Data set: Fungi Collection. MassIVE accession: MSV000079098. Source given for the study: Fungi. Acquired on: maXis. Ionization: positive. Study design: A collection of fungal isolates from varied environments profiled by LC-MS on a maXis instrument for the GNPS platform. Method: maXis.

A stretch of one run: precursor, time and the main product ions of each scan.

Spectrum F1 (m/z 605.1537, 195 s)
mass/charge	rel. int.
273.0765	0.04
289.0739	0.05
295.0272	0.04
295.0566	0.04
311.0512	0.14
312.0572	0.03
313.0684	1.00
314.0714	0.27
315.0832	0.18
316.0621	0.04
316.0869	0.06
317.0923	0.03
333.0966	0.03
603.1296	0.04

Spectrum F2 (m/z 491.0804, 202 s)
mass/charge	rel. int.
273.0758	0.24
274.0828	0.16
301.0585	0.18
310.0604	0.35
311.0135	0.18
319.0580	0.16
329.0334	0.19
348.0536	0.16
365.0468	0.17
367.0575	0.28
395.0462	0.34
413.0653	1.00
414.0647	0.25
491.0855	0.19

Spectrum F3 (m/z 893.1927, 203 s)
mass/charge	rel. int.
271.0598	0.37
273.0757	1.00
291.0859	0.33
310.0568	0.43
311.0225	0.22
313.0684	0.34
329.0298	0.24
365.0523	0.18
454.0950	0.25
455.0978	0.51
599.1140	0.23
600.1118	0.16
619.1129	0.30
620.1057	0.18

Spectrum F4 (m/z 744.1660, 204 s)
mass/charge	rel. int.
271.0558	0.28
273.0740	1.00
274.0766	0.18
291.0811	0.49
310.0583	0.61
311.0211	0.20
329.0306	0.24
347.0266	0.16
347.0443	0.18
453.0849	0.25
454.0897	0.29
455.0645	0.60
455.0905	0.58
619.1005	0.28

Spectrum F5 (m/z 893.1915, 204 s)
mass/charge	rel. int.
271.0588	0.23
273.0771	1.00
291.0807	0.34
310.0610	0.40
313.0671	0.21
329.0316	0.31
347.0403	0.26
456.0931	0.20
564.0977	0.20
581.1118	0.21
599.1129	0.46
600.1130	0.36
601.1128	0.22
605.1121	0.27

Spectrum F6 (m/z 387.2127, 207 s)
mass/charge	rel. int.
187.0731	0.12
215.0721	0.14
227.0602	0.20
247.1543	0.17
253.0147	0.18
271.0569	0.16
289.0674	0.16
317.0385	0.14
327.0086	0.14
345.0206	0.16
347.0378	0.12
363.0443	0.11
381.0561	0.13
387.2104	1.00

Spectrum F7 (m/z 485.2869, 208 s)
mass/charge	rel. int.
257.0594	0.05
271.0706	0.08
273.0798	0.04
311.0297	0.07
319.0307	0.06
326.9932	0.06
342.1325	0.05
345.0360	0.08
363.0236	0.07
405.0088	0.05
411.0495	0.10
423.0407	0.08
467.2622	0.04
485.2863	1.00

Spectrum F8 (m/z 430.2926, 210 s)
mass/charge	rel. int.
241.0230	0.11
256.0388	0.35
269.0158	0.14
284.0380	0.66
312.0326	0.16
330.0092	0.11
330.0434	0.10
340.0247	0.41
358.0378	1.00
369.0386	0.13
376.0477	0.18
387.0659	0.14
415.0598	0.63
416.0609	0.09

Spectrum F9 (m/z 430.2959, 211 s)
mass/charge	rel. int.
252.0045	0.15
256.0439	0.68
257.0204	0.11
284.0366	0.57
312.0340	0.36
340.0282	0.44
358.0400	1.00
359.0328	0.18
369.0581	0.26
376.0434	0.23
387.0565	0.17
412.2803	0.11
415.0616	0.75
416.0515	0.14

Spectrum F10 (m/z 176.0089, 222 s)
mass/charge	rel. int.
97.9958	0.23
99.9831	0.03
106.9999	0.70
107.9996	0.15
108.9974	0.07
116.0056	0.83
117.0022	0.17
118.0038	0.05
125.0098	0.14
137.0015	0.62
138.0045	0.22
146.0069	1.00
147.0070	0.32
147.9989	0.05

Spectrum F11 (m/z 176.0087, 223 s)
mass/charge	rel. int.
97.9968	0.29
98.9915	0.08
99.9919	0.08
107.0007	0.61
107.9978	0.11
108.9971	0.07
116.0065	1.00
117.0017	0.10
125.0123	0.14
136.9995	0.48
137.9961	0.15
139.0009	0.05
146.0068	0.74
147.0043	0.13

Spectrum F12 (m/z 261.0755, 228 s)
mass/charge	rel. int.
128.0618	0.06
135.0740	0.09
149.0949	0.09
158.9588	0.11
162.0652	0.08
163.0719	0.07
177.0875	0.37
187.0779	0.08
189.0745	0.09
205.0779	0.11
214.0487	0.06
218.9354	0.06
259.0541	0.12
261.0776	1.00

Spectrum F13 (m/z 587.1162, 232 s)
mass/charge	rel. int.
265.0230	0.08
293.0372	0.11
294.0521	0.15
312.9972	0.06
470.0989	0.07
542.0812	0.06
543.1176	0.14
551.0822	0.09
554.0983	0.08
559.5200	0.09
569.0944	0.07
570.1360	0.07
585.0725	0.11
587.1136	1.00

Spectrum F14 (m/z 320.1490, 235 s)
mass/charge	rel. int.
147.9445	0.06
162.9733	1.00
163.9717	0.11
164.9638	0.11
180.9826	0.49
182.0008	0.10
240.9880	0.47
241.9853	0.12
242.9750	0.10
243.1245	0.06
259.0054	0.15
280.1376	0.05
303.0461	0.07
320.1513	0.17

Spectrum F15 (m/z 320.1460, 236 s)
mass/charge	rel. int.
116.9718	0.07
134.9784	0.08
162.9718	1.00
163.9748	0.10
164.9703	0.16
180.9846	0.65
181.9922	0.09
182.9823	0.07
198.9886	0.06
240.9885	0.50
242.9955	0.07
258.9999	0.09
260.9978	0.04
281.1457	0.05

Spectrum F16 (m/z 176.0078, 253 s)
mass/charge	rel. int.
97.9957	0.40
98.9950	0.05
101.0073	0.08
106.9998	0.59
107.9999	0.09
108.9937	0.06
116.0051	1.00
125.0093	0.13
137.0000	0.54
137.9993	0.14
138.9993	0.06
146.0058	0.85
147.0030	0.16
148.0036	0.07

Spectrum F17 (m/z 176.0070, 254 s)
mass/charge	rel. int.
90.9884	0.05
97.9950	0.36
107.0001	0.69
107.9983	0.08
108.9977	0.11
116.0065	1.00
117.0048	0.11
125.0124	0.16
137.0009	0.55
137.9949	0.08
139.0518	0.04
146.0072	0.82
147.0039	0.11
148.0018	0.14

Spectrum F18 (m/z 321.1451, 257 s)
mass/charge	rel. int.
147.9471	0.05
162.9728	1.00
163.9739	0.20
164.9675	0.27
166.9535	0.09
180.9837	0.30
181.9869	0.08
198.9933	0.09
240.9883	0.41
241.9915	0.08
242.9832	0.09
243.9711	0.05
259.0021	0.10
319.0395	0.05

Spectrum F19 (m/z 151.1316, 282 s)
mass/charge	rel. int.
106.0588	0.09
108.0221	0.12
110.0052	0.11
120.0773	0.21
123.0198	0.13
129.0161	0.24
130.0175	0.10
134.0941	0.58
135.1058	1.00
136.1035	0.18
138.0194	0.11
139.0139	0.14
151.1287	0.41

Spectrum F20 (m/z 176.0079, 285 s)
mass/charge	rel. int.
97.9938	0.30
98.9928	0.12
99.9815	0.08
106.9999	0.41
107.9982	0.09
116.0058	0.98
125.0112	0.11
126.0083	0.08
136.9995	0.76
137.9988	0.16
139.0007	0.07
146.0085	1.00
146.9984	0.15
148.0039	0.07

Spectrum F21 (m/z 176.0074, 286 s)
mass/charge	rel. int.
97.9950	0.39
98.9969	0.13
99.9935	0.11
107.0007	0.90
108.0011	0.11
109.0030	0.08
116.0060	0.78
117.0011	0.12
118.0005	0.10
136.9994	0.51
138.0041	0.10
138.9563	0.11
146.0060	1.00
147.0051	0.10

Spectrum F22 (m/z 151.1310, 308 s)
mass/charge	rel. int.
99.0130	0.07
107.0733	0.06
108.0169	0.06
120.0811	0.22
129.0078	0.07
132.0928	0.08
134.0934	0.40
135.1039	1.00
136.1078	0.22
138.0151	0.07
139.0162	0.08

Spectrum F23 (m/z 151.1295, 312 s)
mass/charge	rel. int.
109.0168	0.09
110.0139	0.08
120.0871	0.07
121.0783	0.14
134.0978	0.22
135.1047	1.00
136.1118	0.13
139.0123	0.08
151.1300	0.22

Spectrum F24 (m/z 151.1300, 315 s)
mass/charge	rel. int.
105.0561	0.15
108.0111	0.31
120.0781	0.31
123.0084	0.08
129.0208	0.10
134.0976	0.48
135.1037	1.00
136.1069	0.40
138.0192	0.11
151.1314	0.33

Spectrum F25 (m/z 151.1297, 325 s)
mass/charge	rel. int.
120.0776	0.16
121.0919	0.09
129.0166	0.08
131.0168	0.08
134.0956	0.59
135.1051	1.00
136.1077	0.27
149.1091	0.08
151.1296	0.34

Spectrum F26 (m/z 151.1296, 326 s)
mass/charge	rel. int.
110.0056	0.07
118.0678	0.07
120.0824	0.12
134.0976	0.27
135.1040	1.00
136.1099	0.13
138.0255	0.15
142.9233	0.06

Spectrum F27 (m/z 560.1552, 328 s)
mass/charge	rel. int.
191.0702	0.36
219.0637	0.15
261.0800	0.09
282.0792	0.11
482.1147	0.10
496.1245	0.15
509.1080	0.15
510.1234	0.09
524.0897	0.15
524.1282	0.18
527.1343	0.09
542.1345	0.17
543.1541	0.12
560.1552	1.00

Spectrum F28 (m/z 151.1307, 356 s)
mass/charge	rel. int.
120.0833	0.06
129.0080	0.08
132.0046	0.11
134.0954	0.36
135.1038	1.00
136.1095	0.24
138.0040	0.06
138.0198	0.06
139.0173	0.11
151.1316	0.38

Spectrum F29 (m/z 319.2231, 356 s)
mass/charge	rel. int.
134.9689	0.10
162.9731	1.00
163.9818	0.09
164.9613	0.10
180.9832	0.48
182.9784	0.09
200.9957	0.05
240.9860	0.43
241.9859	0.09

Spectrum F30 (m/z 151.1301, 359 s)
mass/charge	rel. int.
105.0718	0.10
108.0134	0.24
120.0808	0.31
121.0875	0.18
131.9939	0.20
134.0959	0.50
135.1060	1.00
136.1061	0.27
137.1035	0.10
138.0244	0.19

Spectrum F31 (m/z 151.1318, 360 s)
mass/charge	rel. int.
100.0112	0.09
108.0857	0.07
118.0575	0.07
134.0986	0.48
135.1043	1.00
136.1080	0.17
138.0148	0.12
151.1309	0.27

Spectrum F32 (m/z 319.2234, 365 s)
mass/charge	rel. int.
162.9743	1.00
163.9690	0.11
164.9668	0.15
180.9841	0.64
181.9986	0.05
198.9555	0.07
203.0858	0.07
240.9890	0.52
241.9935	0.10
242.9924	0.08
258.9968	0.08
301.2045	0.10
319.2254	0.07

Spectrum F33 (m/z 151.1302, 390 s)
mass/charge	rel. int.
120.0825	0.09
121.0916	0.08
129.0083	0.04
131.0088	0.05
134.0968	0.49
135.1039	1.00
136.1080	0.12
138.0169	0.10
139.0257	0.06
151.1299	0.36

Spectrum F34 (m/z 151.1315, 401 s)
mass/charge	rel. int.
106.0681	0.06
107.0722	0.03
108.0174	0.04
120.0781	0.09
121.0870	0.05
134.0947	0.36
135.1032	1.00
136.1067	0.13
149.0147	0.03
151.1300	0.23

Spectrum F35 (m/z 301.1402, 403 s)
mass/charge	rel. int.
162.9714	0.08
165.0070	0.04
180.9815	0.04
225.0057	0.07
245.0808	0.05
245.9372	0.06
261.1207	0.09
301.1385	1.00

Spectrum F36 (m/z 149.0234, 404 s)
mass/charge	rel. int.
105.9546	0.11
107.0676	0.04
118.0595	0.06
120.0816	0.10
122.0285	0.04
122.0631	0.04
122.1028	0.05
123.9627	0.08
133.9440	0.05
134.0951	0.36
135.1028	1.00
136.1080	0.08
146.9656	0.04
149.0224	0.40

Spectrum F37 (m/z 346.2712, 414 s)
mass/charge	rel. int.
161.1306	0.04
346.2689	1.00

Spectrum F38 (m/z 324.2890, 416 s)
mass/charge	rel. int.
95.0847	0.07
123.1129	0.06
141.9037	0.06
149.1287	0.05
163.1360	0.07
165.1538	0.05
196.1563	0.09
245.2249	0.12
246.2400	0.08
263.2268	0.05
264.2449	0.09
306.2801	0.18
307.2497	0.13
324.2845	1.00

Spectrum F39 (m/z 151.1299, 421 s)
mass/charge	rel. int.
91.0575	0.03
106.0689	0.03
107.0775	0.03
107.9821	0.04
118.9762	0.04
119.0695	0.03
120.0778	0.17
121.0794	0.06
134.0975	0.78
135.1042	1.00
136.1043	0.17
138.0208	0.05
139.0178	0.04
151.1320	0.27

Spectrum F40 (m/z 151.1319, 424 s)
mass/charge	rel. int.
99.0125	0.07
108.0173	0.05
108.0794	0.07
119.0799	0.04
120.0825	0.04
121.0850	0.04
122.0865	0.07
132.0048	0.04
134.0964	0.33
135.1050	1.00
136.1097	0.14
136.9502	0.04
138.0288	0.04
151.1335	0.29

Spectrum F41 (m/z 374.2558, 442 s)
mass/charge	rel. int.
112.0230	0.07
131.0002	0.20
149.0101	0.08
197.1213	0.05
223.0326	0.05
243.1385	0.13
245.2074	0.07
263.2379	0.10
319.1903	0.14
337.1867	0.10
337.2601	0.05
338.2165	0.06
338.2794	0.05
374.2530	1.00

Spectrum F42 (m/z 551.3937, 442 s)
mass/charge	rel. int.
131.0009	0.16
149.0099	0.11
197.1143	0.29
206.1221	0.09
223.0426	0.11
243.1321	0.18
263.2232	0.10
319.1971	0.22
337.1968	0.27
338.2105	0.17
374.2538	1.00
374.7571	0.74
375.2564	0.15
551.3904	0.22

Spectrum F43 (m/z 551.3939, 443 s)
mass/charge	rel. int.
112.0282	0.16
131.0011	0.20
147.1123	0.09
149.0109	0.14
197.1187	0.30
206.1298	0.35
243.1444	0.20
245.2252	0.09
263.2385	0.19
319.1902	0.21
337.2055	0.19
374.2586	1.00
374.7541	0.57
375.2706	0.19

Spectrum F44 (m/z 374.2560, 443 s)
mass/charge	rel. int.
131.0023	0.25
135.1069	0.11
206.1269	0.13
243.1363	0.17
245.2275	0.08
263.2083	0.11
263.2369	0.10
319.1598	0.10
319.1931	0.31
319.7097	0.07
320.1918	0.13
337.2034	0.33
338.1872	0.17
374.2545	1.00

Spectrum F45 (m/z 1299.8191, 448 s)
mass/charge	rel. int.
377.2668	0.05
586.0934	0.03
661.4167	1.00
662.4207	0.33
663.4345	0.16
664.4115	0.08
665.3918	0.03
1299.8323	0.04

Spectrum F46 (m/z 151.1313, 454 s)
mass/charge	rel. int.
93.0658	0.02
107.0708	0.02
120.0827	0.08
121.0901	0.05
122.0574	0.04
134.0967	0.33
135.1040	1.00
136.1041	0.05
151.1332	0.18

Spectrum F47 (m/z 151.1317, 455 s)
mass/charge	rel. int.
107.0754	0.03
118.0676	0.02
120.0807	0.10
121.0759	0.02
134.0963	0.31
135.1053	1.00
136.1084	0.12
137.1116	0.03
151.1306	0.11

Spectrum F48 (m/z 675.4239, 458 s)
mass/charge	rel. int.
236.1086	0.05
349.2163	0.06
476.2638	0.09
490.2904	0.10
491.2707	0.06
491.3097	0.08
548.3430	0.06
562.3570	0.10
589.3236	0.06
603.3634	0.13
604.3221	0.08
604.3635	0.07
675.4255	1.00

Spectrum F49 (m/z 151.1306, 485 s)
mass/charge	rel. int.
91.0537	0.03
106.0655	0.02
107.0754	0.03
120.0817	0.11
134.0970	0.39
135.1051	1.00
136.1085	0.17
148.1119	0.03
151.1326	0.22

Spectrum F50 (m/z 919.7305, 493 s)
mass/charge	rel. int.
545.9598	0.48
565.9250	1.00
636.4894	0.74
637.4640	0.50
639.4685	0.73
677.9656	0.94
776.5374	0.81
789.9113	0.62
790.0020	0.56

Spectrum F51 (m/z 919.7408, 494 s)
mass/charge	rel. int.
319.2261	0.28
677.9913	0.36
789.9412	0.36
789.9967	0.32
916.6609	0.29
919.7366	1.00

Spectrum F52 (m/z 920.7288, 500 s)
mass/charge	rel. int.
319.2137	0.44
321.2264	0.48
453.9243	0.77
623.4843	0.68
677.9127	0.53
677.9628	1.00
789.9937	0.88
917.7102	0.73
918.7054	0.93
920.7310	0.63

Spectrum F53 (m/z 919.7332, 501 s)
mass/charge	rel. int.
301.2036	0.20
319.2314	0.41
565.9795	0.20
636.4484	0.17
637.4805	0.31
638.4980	0.19
639.4810	0.27
707.3789	0.20
915.2728	0.16
915.6395	0.19
915.7026	0.30
916.7094	0.17
917.7154	0.79
919.7417	1.00

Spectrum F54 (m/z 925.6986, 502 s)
mass/charge	rel. int.
603.5292	0.06
639.4644	0.09
639.5206	0.08
677.9277	0.10
789.9737	0.08
809.0240	0.08
921.7320	0.27
922.0198	1.00
922.7147	0.24
922.9962	0.22
923.7578	0.21
923.9722	0.07
924.0258	0.10
925.6933	0.08

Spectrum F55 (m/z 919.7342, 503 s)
mass/charge	rel. int.
317.2141	0.62
320.2205	0.24
321.9316	0.23
359.2657	0.23
599.4780	0.24
635.4703	0.27
637.4470	0.25
637.4907	0.44
639.4574	0.28
639.5132	0.24
915.7078	0.31
916.6511	0.46
916.7015	0.27
917.7230	1.00

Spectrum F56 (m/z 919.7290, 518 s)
mass/charge	rel. int.
263.2520	0.31
269.2143	0.29
317.2036	0.35
602.4932	0.37
603.5043	0.37
639.4930	0.29
677.9849	0.55
789.9815	0.37
915.7272	0.29
916.6636	0.34
916.6886	0.30
917.6127	0.31
917.7152	0.56
919.7330	1.00

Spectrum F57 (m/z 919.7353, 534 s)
mass/charge	rel. int.
133.0956	0.23
317.2081	0.28
319.2177	0.21
617.5350	0.27
635.4550	0.26
640.5209	0.23
677.9801	0.20
789.9622	0.31
790.0182	0.27
915.6790	0.25
916.6166	0.30
917.6862	0.50
917.7128	0.82
919.7368	1.00

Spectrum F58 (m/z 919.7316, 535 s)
mass/charge	rel. int.
261.1142	0.36
317.2031	0.59
319.2341	0.55
618.5362	0.36
619.5240	0.35
638.4980	0.40
789.9502	0.61
915.6369	0.40
915.6937	0.88
916.6634	0.44
917.6811	1.00

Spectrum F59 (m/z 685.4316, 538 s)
mass/charge	rel. int.
684.4605	0.07
685.4352	1.00
685.5827	0.05

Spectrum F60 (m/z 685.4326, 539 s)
mass/charge	rel. int.
685.4344	1.00

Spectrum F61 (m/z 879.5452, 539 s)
mass/charge	rel. int.
97.1066	0.06
217.1056	1.00
218.1079	0.06
877.6465	0.05
877.6908	0.08

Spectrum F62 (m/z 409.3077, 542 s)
mass/charge	rel. int.
131.0908	0.06
133.1019	0.22
147.1128	0.09
171.0830	0.12
181.1626	0.06
189.0920	0.21
199.1010	0.06
217.1302	0.07
283.1633	0.11
285.1838	0.22
311.1718	0.06
339.2304	0.08
407.2812	0.08
409.3073	1.00

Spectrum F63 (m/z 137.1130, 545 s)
mass/charge	rel. int.
106.0633	0.16
108.0732	0.06
118.0677	0.06
120.0801	0.19
121.0889	1.00
122.0875	0.13
134.0925	0.09
135.0898	0.08
135.1063	0.12

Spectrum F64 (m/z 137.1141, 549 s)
mass/charge	rel. int.
94.0611	0.05
106.0679	0.19
118.0688	0.09
120.0800	0.44
121.0897	1.00
122.0903	0.06
134.0947	0.15
135.1059	0.10
137.1152	0.24

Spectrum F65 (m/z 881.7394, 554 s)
mass/charge	rel. int.
173.1310	0.05
217.1042	1.00
217.1925	0.05
218.0952	0.10
218.1144	0.20
219.1170	0.05
387.3648	0.08
879.6920	0.07
879.7383	0.07
881.7365	0.06

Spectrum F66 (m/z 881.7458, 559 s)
mass/charge	rel. int.
217.1032	1.00
218.1078	0.09
879.6655	0.10
879.7258	0.11
881.7437	0.08

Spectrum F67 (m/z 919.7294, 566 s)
mass/charge	rel. int.
261.1336	0.31
319.2218	1.00
321.2188	0.48
623.4990	0.44
636.4529	0.30
637.4847	0.44
638.4554	0.59
639.4607	0.38
639.4894	0.43
915.6774	0.40
916.6370	0.32
916.6931	0.60
917.6314	0.50
917.7068	0.87

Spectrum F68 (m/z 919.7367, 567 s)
mass/charge	rel. int.
261.1255	0.26
317.1927	0.30
319.2027	0.31
319.2302	0.26
637.4700	0.33
639.4464	0.29
639.4950	0.33
677.9901	0.42
789.9658	0.27
916.6591	0.34
916.7532	0.34
917.6718	0.42
917.7228	0.48
919.7282	1.00

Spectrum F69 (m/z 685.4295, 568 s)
mass/charge	rel. int.
107.0880	0.06
251.1723	0.05
264.2504	0.05
282.2750	0.13
375.2990	0.11
665.3886	0.05
666.3665	0.04
682.3961	0.05
685.4318	1.00

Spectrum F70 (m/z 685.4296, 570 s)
mass/charge	rel. int.
251.1836	0.08
252.1809	0.07
375.2916	0.07
376.2724	0.07
665.4496	0.04
685.4324	1.00

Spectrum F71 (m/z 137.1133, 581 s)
mass/charge	rel. int.
88.8712	0.11
91.0553	0.15
106.0643	0.13
120.0831	0.31
121.0879	1.00
122.0867	0.11
134.0986	0.22
135.1027	0.36

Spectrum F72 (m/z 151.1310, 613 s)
mass/charge	rel. int.
110.0101	0.09
120.0772	0.21
128.0189	0.07
132.0908	0.07
132.9448	0.08
134.0991	0.31
135.1041	1.00
136.1098	0.25
151.1320	0.29

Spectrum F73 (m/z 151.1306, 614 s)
mass/charge	rel. int.
110.0097	0.09
120.0832	0.10
128.0152	0.08
130.9881	0.07
131.9894	0.05
134.0977	0.30
135.1029	1.00
136.1060	0.25
151.1308	0.07

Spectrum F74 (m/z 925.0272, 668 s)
mass/charge	rel. int.
677.9744	0.11
789.9268	0.05
791.0122	0.06
922.0092	1.00
923.0099	0.26
923.0190	0.27

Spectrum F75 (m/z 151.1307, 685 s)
mass/charge	rel. int.
107.0699	0.04
119.0722	0.03
120.0820	0.13
122.0945	0.04
134.0954	0.27
135.1050	1.00
136.1088	0.19
151.1301	0.12

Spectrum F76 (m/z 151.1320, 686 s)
mass/charge	rel. int.
99.0066	0.10
110.0126	0.06
118.0743	0.06
120.0793	0.24
121.0873	0.06
133.1063	0.08
134.0965	0.47
135.1043	1.00
136.1078	0.23
138.0211	0.05
151.1294	0.65

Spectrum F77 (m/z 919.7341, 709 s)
mass/charge	rel. int.
95.0849	0.53
639.5090	0.76
789.9866	1.00
917.6965	0.60

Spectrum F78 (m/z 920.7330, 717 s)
mass/charge	rel. int.
317.2201	0.30
319.2055	0.68
639.5042	0.36
789.9404	0.35
917.6506	0.42
917.7185	0.45
918.7446	0.42
920.7205	1.00

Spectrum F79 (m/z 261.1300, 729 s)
mass/charge	rel. int.
261.1309	1.00

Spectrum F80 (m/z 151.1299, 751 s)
mass/charge	rel. int.
108.0844	0.06
110.0137	0.15
116.9337	0.07
120.0771	0.24
121.0973	0.10
122.0884	0.08
132.0053	0.14
134.0972	0.45
134.9439	0.06
135.1020	1.00
136.1048	0.16
151.1314	0.20
